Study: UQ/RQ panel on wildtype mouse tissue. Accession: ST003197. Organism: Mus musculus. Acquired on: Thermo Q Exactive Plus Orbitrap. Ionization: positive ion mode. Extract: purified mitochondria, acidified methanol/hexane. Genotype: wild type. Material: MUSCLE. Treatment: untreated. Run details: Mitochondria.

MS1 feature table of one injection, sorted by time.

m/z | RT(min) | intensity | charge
892.678 | 8.09 | 1.2e4 | -
836.586 | 8.09 | 1.2e4 | -
810.551 | 8.10 | 1.9e4 | -
775.577 | 8.10 | 1.6e4 | -
878.812 | 8.10 | 1.5e4 | -
763.563 | 8.10 | 1.3e4 | -
638.602 | 8.10 | 3.7e4 | -
879.606 | 8.10 | 2.3e4 | -
710.507 | 8.10 | 1.9e4 | -
932.878 | 8.10 | 1.7e4 | -
935.697 | 8.10 | 1.5e4 | -
667.643 | 8.10 | 1.4e4 | -
706.786 | 8.10 | 1.7e4 | -
689.535 | 8.10 | 1.7e4 | -
751.532 | 8.11 | 2.1e4 | -
865.668 | 8.11 | 1.6e4 | -
648.478 | 8.11 | 1.3e4 | -
922.737 | 8.11 | 3.1e4 | -
868.696 | 8.11 | 2.0e4 | -
918.701 | 8.11 | 1.8e4 | -
673.529 | 8.11 | 1.7e4 | -
936.841 | 8.11 | 1.4e4 | -
943.713 | 8.11 | 1.4e4 | -
818.836 | 8.11 | 2.0e4 | -
639.604 | 8.11 | 1.7e4 | -
622.438 | 8.11 | 1.3e4 | -
693.471 | 8.11 | 1.2e4 | -
773.436 | 8.12 | 2.6e4 | -
863.618 | 8.12 | 1.5e4 | -
791.556 | 8.12 | 1.4e4 | -
832.626 | 8.12 | 1.2e4 | -
884.684 | 8.12 | 1.8e4 | -
817.471 | 8.12 | 1.6e4 | -
861.598 | 8.12 | 1.3e4 | -
881.784 | 8.12 | 1.4e4 | -
738.541 | 8.12 | 1.4e4 | -
927.757 | 8.12 | 1.3e4 | -
700.558 | 8.12 | 1.7e4 | -
876.812 | 8.12 | 1.4e4 | -
689.538 | 8.12 | 1.4e4 | -
